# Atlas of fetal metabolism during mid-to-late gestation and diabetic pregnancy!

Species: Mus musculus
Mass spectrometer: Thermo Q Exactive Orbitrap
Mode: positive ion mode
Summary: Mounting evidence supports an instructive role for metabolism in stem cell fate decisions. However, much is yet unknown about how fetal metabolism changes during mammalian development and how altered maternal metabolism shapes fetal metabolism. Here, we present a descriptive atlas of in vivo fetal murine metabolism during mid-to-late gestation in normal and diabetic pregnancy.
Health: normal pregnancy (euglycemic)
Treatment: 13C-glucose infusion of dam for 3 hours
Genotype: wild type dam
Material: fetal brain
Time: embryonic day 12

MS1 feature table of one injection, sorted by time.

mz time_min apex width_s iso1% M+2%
256.850 1.46 7.5e5 20 51 -
748.524 1.46 7.4e5 26 50 -
804.550 1.46 6.7e5 14 49 -
744.550 1.46 6.1e5 23 45 -
790.533 1.46 5.9e5 26 46 -
86.951 1.46 5.2e5 20 - -
294.860 1.46 5.1e5 14 73 -
621.308 1.46 4.7e5 18 41 -
792.549 1.46 4.6e5 20 43 -
794.601 1.46 4.5e5 23 54 -
774.539 1.46 4.4e5 18 65 -
752.555 1.46 3.9e5 20 - -
290.188 1.46 3.6e5 15 - -
526.359 1.46 3.6e5 14 65 -
87.175 1.46 3.6e5 17 - -
362.985 1.46 3.3e5 12 - -
745.590 1.46 3.3e5 23 - -
702.211 1.46 3.3e5 20 - -
742.534 1.46 3.1e5 32 56 -
860.613 1.46 3.1e5 23 - -
794.565 1.46 3.1e5 32 - -
629.193 1.46 3.0e5 14 63 -
583.375 1.46 3.0e5 12 - -
760.510 1.46 2.8e5 12 - -
738.504 1.46 2.7e5 23 - -
89.842 1.46 2.7e5 17 - -
87.063 1.46 2.6e5 20 - -
703.211 1.46 2.5e5 12 - -
772.581 1.46 2.4e5 29 - -
862.628 1.46 2.4e5 23 - -
854.566 1.46 2.4e5 12 - -
778.535 1.46 2.3e5 17 - -
776.229 1.46 2.3e5 12 - -
89.618 1.46 2.2e5 12 - -
732.551 1.51 2.7e7 26 41 22
760.582 1.51 2.4e7 26 48 14
758.566 1.51 1.8e7 23 47 -
502.314 1.51 1.3e7 23 33 -
786.598 1.51 7.6e6 23 47 19
784.581 1.51 7.5e6 23 48 -
730.535 1.51 6.4e6 23 42 -
706.535 1.51 5.7e6 26 46 16
756.551 1.51 4.0e6 23 46 -
704.520 1.51 3.9e6 26 45 -
768.567 1.51 2.9e6 14 47 23
338.340 1.51 2.8e6 32 25 -
918.574 1.51 2.4e6 17 55 20
485.288 1.51 1.9e6 23 32 -
81.394 1.51 1.5e6 23 - -
84.508 1.51 1.3e6 26 - -
384.770 1.51 1.2e6 17 43 -
466.174 1.51 1.2e6 20 21 -
836.612 1.51 1.2e6 20 56 -
299.257 1.51 1.1e6 17 - -
754.535 1.51 1.1e6 20 47 -
84.285 1.51 9.7e5 23 - -
300.198 1.51 8.9e5 17 29 -
746.566 1.51 7.0e5 23 43 -
740.520 1.51 6.7e5 29 55 -
718.535 1.51 6.0e5 29 39 -
81.505 1.51 5.9e5 23 - -
376.341 1.51 5.4e5 29 - -
450.377 1.51 5.2e5 23 - -
394.351 1.51 5.1e5 23 - -
441.786 1.51 4.9e5 17 - -
739.575 1.51 4.7e5 20 68 49
419.314 1.51 4.5e5 23 - -
718.572 1.51 4.4e5 26 61 -
379.246 1.51 3.8e5 17 - -
628.192 1.51 3.8e5 17 - -
87.399 1.51 3.7e5 23 - -
742.634 1.51 3.5e5 20 - -
81.170 1.51 3.3e5 26 - -
702.504 1.51 3.0e5 26 - -
714.604 1.51 2.9e5 23 - -
778.571 1.51 2.6e5 17 - -
526.429 1.51 2.6e5 14 - -
78.503 1.51 2.6e5 23 - -
916.557 1.51 2.5e5 20 - -
527.335 1.51 2.4e5 17 - -
452.393 1.51 2.3e5 11 - -
856.580 1.51 2.2e5 23 - -
532.383 1.51 2.2e5 20 - -
451.163 1.51 2.2e5 14 - -
424.362 1.51 2.2e5 26 - -
792.586 1.51 2.2e5 23 - -
619.611 1.55 2.6e6 23 44 12
265.251 1.55 2.2e6 32 17 -
452.320 1.55 2.1e6 20 26 -
282.401 1.55 2.1e6 17 20 -
591.580 1.55 1.9e6 26 37 -
310.309 1.55 1.9e6 29 25 -
282.291 1.55 1.5e6 23 - -
282.222 1.55 1.3e6 29 - -
593.596 1.55 9.2e5 26 45 -
678.504 1.55 7.7e5 29 47 -
746.603 1.55 7.0e5 29 58 -
293.190 1.55 6.7e5 20 - -
247.241 1.55 6.5e5 29 - -
728.520 1.55 5.9e5 29 60 -
313.142 1.55 5.8e5 47 - -
271.226 1.55 5.7e5 23 - -
563.186 1.55 5.5e5 26 111 -
84.396 1.55 4.5e5 20 - -
312.325 1.55 4.5e5 32 - -
280.385 1.55 4.2e5 26 - -
482.404 1.55 4.1e5 17 - -
391.283 1.55 3.9e5 20 - -
554.174 1.55 3.9e5 20 - -
301.320 1.55 3.8e5 29 - -
327.336 1.55 3.7e5 53 - -
438.377 1.55 3.7e5 23 - -
399.249 1.55 3.6e5 20 - -
288.252 1.55 3.5e5 20 - -
297.241 1.55 3.2e5 20 - -
283.152 1.55 3.2e5 35 - -
617.596 1.55 3.1e5 20 - -
589.564 1.55 2.6e5 20 - -
570.455 1.55 2.3e5 20 - -
71.085 1.55 2.3e5 11 - -
468.388 1.55 2.3e5 17 - -
563.549 1.60 1.8e8 23 40 10
561.533 1.60 3.7e7 23 40 -
299.304 1.60 2.3e7 32 18 2
298.273 1.60 5.3e6 21 19 -
263.236 1.60 3.4e6 26 21 -
282.226 1.60 2.9e6 29 19 -
282.151 1.60 2.5e6 26 18 -
282.326 1.60 1.9e6 21 - -
282.299 1.60 9.5e5 29 - -
282.308 1.60 8.1e5 35 - -
563.197 1.60 7.6e5 23 - -
280.313 1.60 7.0e5 29 - -
280.136 1.60 6.4e5 26 - -
280.278 1.60 6.3e5 26 - -
282.252 1.60 5.8e5 35 - -
279.158 1.60 5.5e5 29 - -
280.275 1.60 5.4e5 20 - -
390.320 1.60 5.2e5 20 - -
198.185 1.60 5.1e5 26 - -
283.226 1.60 5.0e5 20 - -
468.189 1.60 4.1e5 20 - -
716.519 1.60 4.0e5 20 39 -
668.460 1.60 4.0e5 17 - -
273.289 1.60 4.0e5 23 - -
140.885 1.60 3.9e5 23 - -
350.325 1.60 3.8e5 23 - -
323.304 1.60 3.6e5 29 - -
564.697 1.60 3.5e5 29 - -
744.587 1.60 3.4e5 29 - -
380.335 1.60 3.1e5 20 - -
292.283 1.60 3.1e5 20 - -
488.357 1.60 2.8e5 20 - -
280.283 1.60 2.7e5 17 - -
364.341 1.60 2.7e5 20 - -
444.330 1.60 2.7e5 17 - -
91.286 1.60 2.7e5 29 - -
226.216 1.60 2.4e5 32 - -
142.122 1.60 2.4e5 41 - -
416.226 1.60 2.3e5 21 - -
70.065 1.60 2.3e5 23 - -
212.200 1.60 2.2e5 21 - -
282.278 1.65 4.0e8 32 20 2
280.263 1.65 1.0e8 26 20 3
537.533 1.65 2.5e7 26 39 5
256.262 1.65 2.3e7 29 18 1
404.205 1.65 2.1e7 23 24 3
297.289 1.65 1.3e7 26 20 -
284.293 1.65 1.2e7 35 20 2
387.179 1.65 5.8e6 23 22 -
296.257 1.65 4.4e6 21 17 -
278.247 1.65 3.7e6 26 18 16
535.518 1.65 2.5e6 21 40 -
559.518 1.65 2.3e6 26 50 -
243.182 1.65 1.6e6 26 36 -
509.502 1.65 1.6e6 21 40 -
314.268 1.65 1.3e6 26 25 -
294.242 1.65 1.3e6 23 25 -
511.518 1.65 1.2e6 26 36 -
387.191 1.65 9.9e5 23 19 -
563.405 1.65 9.0e5 26 77 -
403.173 1.65 8.1e5 23 - -
70.569 1.65 7.4e5 29 - -
245.225 1.65 6.1e5 29 - -
316.211 1.65 5.0e5 18 - -
358.366 1.65 5.0e5 26 - -
540.552 1.65 4.8e5 23 - -
272.185 1.65 4.7e5 15 - -
325.320 1.65 4.7e5 29 - -
304.174 1.65 4.2e5 20 - -
184.169 1.65 4.1e5 23 - -
564.410 1.65 3.7e5 21 - -
362.757 1.65 3.7e5 14 - -
270.241 1.65 3.5e5 23 - -
295.273 1.65 3.3e5 21 - -
341.315 1.65 3.3e5 29 - -
267.122 1.65 2.9e5 21 - -
408.367 1.65 2.6e5 29 - -
400.304 1.65 2.4e5 17 - -
269.210 1.65 2.4e5 23 - -
